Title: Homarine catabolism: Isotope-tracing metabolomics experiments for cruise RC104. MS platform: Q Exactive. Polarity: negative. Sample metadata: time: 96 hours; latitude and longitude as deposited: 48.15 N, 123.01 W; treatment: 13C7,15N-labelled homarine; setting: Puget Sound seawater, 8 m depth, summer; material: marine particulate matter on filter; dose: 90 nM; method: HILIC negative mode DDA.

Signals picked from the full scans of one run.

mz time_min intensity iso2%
106.9214 10.82 2.2e5 -
117.0180 10.82 2.2e5 -
108.9185 10.82 1.9e5 -
72.9418 10.84 3.0e6 -
74.9388 10.84 6.0e5 -
61.9870 10.86 1.1e7 -
116.0026 10.86 1.4e5 -
248.0512 10.88 2.4e5 -
106.0397 10.90 4.4e5 -
98.9726 11.01 1.3e5 -
167.0122 11.03 7.0e5 -
92.9267 11.06 8.8e5 -
286.1060 11.15 1.6e5 -
131.8888 11.17 5.4e5 -
106.0397 11.18 4.2e5 -
246.0461 11.18 1.3e5 -
149.0444 11.26 1.8e5 -
98.9726 11.28 1.7e5 -
148.8627 11.30 1.6e5 -
96.9745 11.34 1.3e5 -
106.0398 11.36 3.9e5 -
215.0321 11.38 1.7e6 33
135.0287 11.42 1.0e6 -
292.0720 11.42 4.5e5 30
242.0794 11.43 2.7e5 -
128.8993 11.51 4.0e5 -
114.9190 11.51 2.1e5 -
96.9684 11.53 2.6e7 38
110.9247 11.53 2.2e6 77
126.9023 11.53 6.7e5 -
144.8685 11.53 6.0e5 -
146.8656 11.53 5.4e5 -
148.8627 11.53 1.8e5 -
61.0168 11.53 1.3e5 -
130.8880 11.55 9.4e6 41
128.8909 11.55 8.3e6 1
134.8824 11.55 5.5e5 -
159.9044 11.55 2.1e5 -
182.9292 11.55 1.3e5 -
155.9100 11.57 1.5e6 77
106.0397 11.57 5.4e5 -
224.8114 11.57 1.4e5 -
110.9332 11.59 1.4e5 -
92.9586 11.61 9.7e5 28
108.9361 11.61 3.6e5 -
88.0027 11.61 2.3e5 -
162.8412 11.61 1.9e5 -
61.0006 11.61 1.5e5 -
134.8649 11.61 1.5e5 -
136.8905 11.61 1.3e5 -
160.8410 11.62 9.0e5 -
162.8381 11.62 8.8e5 28
134.8934 11.62 4.6e5 -
132.8666 11.62 4.2e5 -
170.8322 11.62 3.4e5 68
168.8352 11.62 2.2e5 -
134.8636 11.62 1.9e5 -
167.8357 11.62 1.9e5 -
169.8326 11.62 1.5e5 -
150.9493 11.62 1.2e5 -
124.0061 11.64 2.4e6 3
197.8071 11.64 6.6e5 -
195.8100 11.64 4.8e5 -
199.8042 11.64 3.3e5 -
74.9924 11.69 1.9e6 -
132.9831 11.71 5.3e5 -
75.9932 11.71 2.6e5 -
121.0282 11.71 1.3e5 -
133.9839 11.71 1.3e5 -
76.9900 11.73 3.3e5 -
115.0024 11.73 2.4e5 -
134.9807 11.73 1.4e5 -
162.8381 11.75 8.9e5 -
160.8410 11.75 8.3e5 -
197.8072 11.75 4.2e5 -
195.8100 11.75 3.1e5 -
145.0607 11.77 4.1e5 4
341.1084 12.02 1.7e5 -
272.0538 12.14 1.6e5 -
94.9792 12.16 2.1e6 -
146.0446 12.18 7.9e6 1
214.0478 12.18 9.4e5 -
102.0547 12.18 8.6e5 -
128.0340 12.18 6.8e5 -
165.0183 12.18 2.8e5 -
145.0494 12.18 1.3e5 -
168.0267 12.18 1.2e5 -
186.0249 12.20 3.8e5 14
202.0026 12.20 1.5e5 -
106.0397 12.29 9.6e5 -
107.0349 12.29 2.1e5 -
132.0554 12.29 1.3e5 -
318.0576 12.31 3.9e5 -
61.0167 12.31 1.3e5 -
61.0004 12.33 1.4e5 -
214.0807 12.35 1.2e5 -
343.9943 12.39 2.4e5 -
317.0542 12.44 4.1e6 -
319.0501 12.44 1.8e5 -
107.0350 12.61 2.6e5 -
193.0709 12.65 3.1e5 -
214.0808 12.72 1.2e5 -
171.0053 12.74 9.9e5 -
117.0180 12.74 3.3e5 -
147.0287 12.76 1.4e5 -
132.0290 12.89 1.4e6 -
101.0230 12.91 2.3e5 -
88.0390 12.91 2.0e5 -
167.9961 12.95 1.9e5 -
415.1451 12.97 2.5e5 -
61.0167 12.97 1.7e5 -
61.0006 13.03 1.3e5 -
61.0168 13.03 1.2e5 -
145.0130 13.11 6.7e5 -
214.0807 13.11 1.3e5 -
165.0182 13.27 2.0e5 -
214.0807 13.27 1.3e5 -
61.0004 13.32 1.3e5 -
333.0588 13.34 1.4e5 -
103.0023 13.40 2.0e5 -
83.0237 13.50 4.4e5 -
214.0807 13.50 1.3e5 -
145.0508 13.50 1.3e5 -
109.0394 13.52 4.3e5 -
107.0349 13.52 4.0e5 -
92.0240 13.52 1.4e5 -
61.0168 13.52 1.4e5 -
148.0504 13.52 1.2e5 -
136.0504 13.52 1.2e5 -
140.0106 13.56 1.2e5 -
61.1150 13.58 1.2e5 -
61.0004 13.59 1.3e5 -
61.0006 13.68 1.2e5 -
135.0286 13.72 2.4e5 -
214.0807 13.72 1.3e5 -
133.0130 13.74 7.1e5 -
132.9831 13.74 3.7e5 -
148.9607 13.80 2.9e5 -
61.0004 13.87 1.2e5 -
90.9700 13.99 2.0e6 -
61.9952 14.06 1.4e6 -
140.9644 14.08 1.3e5 -
145.0507 14.10 1.4e5 -
259.0219 14.12 2.0e5 -
61.9870 14.25 2.6e6 -
168.9801 14.27 2.2e5 -
137.9395 14.29 2.0e5 -
107.0349 14.32 8.7e5 -
109.0393 14.32 6.5e5 -
118.9407 14.32 5.9e5 -
145.0508 14.32 3.3e5 -
120.0554 14.32 2.9e5 -
122.0347 14.32 2.8e5 -
213.0741 14.32 2.4e5 -
121.0506 14.32 1.9e5 -
123.0550 14.32 1.7e5 -
92.0240 14.32 1.6e5 -
62.9960 14.33 5.1e6 -
106.0397 14.33 3.5e6 -
61.0167 14.33 1.0e6 -
132.0554 14.33 5.2e5 -
176.9965 14.33 4.7e5 -
91.0287 14.33 4.0e5 -
105.0444 14.33 2.3e5 -
96.9758 14.35 1.0e6 -
96.9417 14.35 3.3e5 -
96.9728 14.35 3.0e5 -
61.1153 14.35 2.4e5 -
214.0784 14.35 2.0e5 -
61.0360 14.35 1.7e5 -
232.8739 14.36 6.9e5 -
97.2065 14.36 4.8e5 -
314.8765 14.36 3.4e5 -
103.9975 14.36 2.5e5 -
214.0808 14.36 2.4e5 -
81.0445 14.36 2.4e5 -
96.7121 14.38 7.6e5 -
138.9363 14.38 3.6e5 -
218.9044 14.38 2.4e5 -
255.2325 14.38 2.0e5 -
97.9649 14.38 1.5e5 -
194.8761 14.38 1.3e5 -
96.9341 14.38 1.2e5 -
61.9951 14.39 7.0e6 -
215.0735 14.39 2.4e5 -
96.7125 14.41 1.5e6 -
96.9746 14.41 9.8e5 -
412.8312 14.41 7.0e5 -
96.9737 14.41 6.2e5 -
218.8934 14.41 2.0e5 -
95.9510 14.41 1.8e5 -
435.9196 14.43 5.8e5 -
198.9267 14.43 2.8e5 -
213.0730 14.43 2.5e5 -
79.9560 14.45 1.5e6 -
96.9764 14.45 1.5e6 -
75.0074 14.45 2.7e5 -
98.9628 14.46 8.6e6 -
96.9432 14.46 7.7e5 -
217.8970 14.46 2.7e5 -
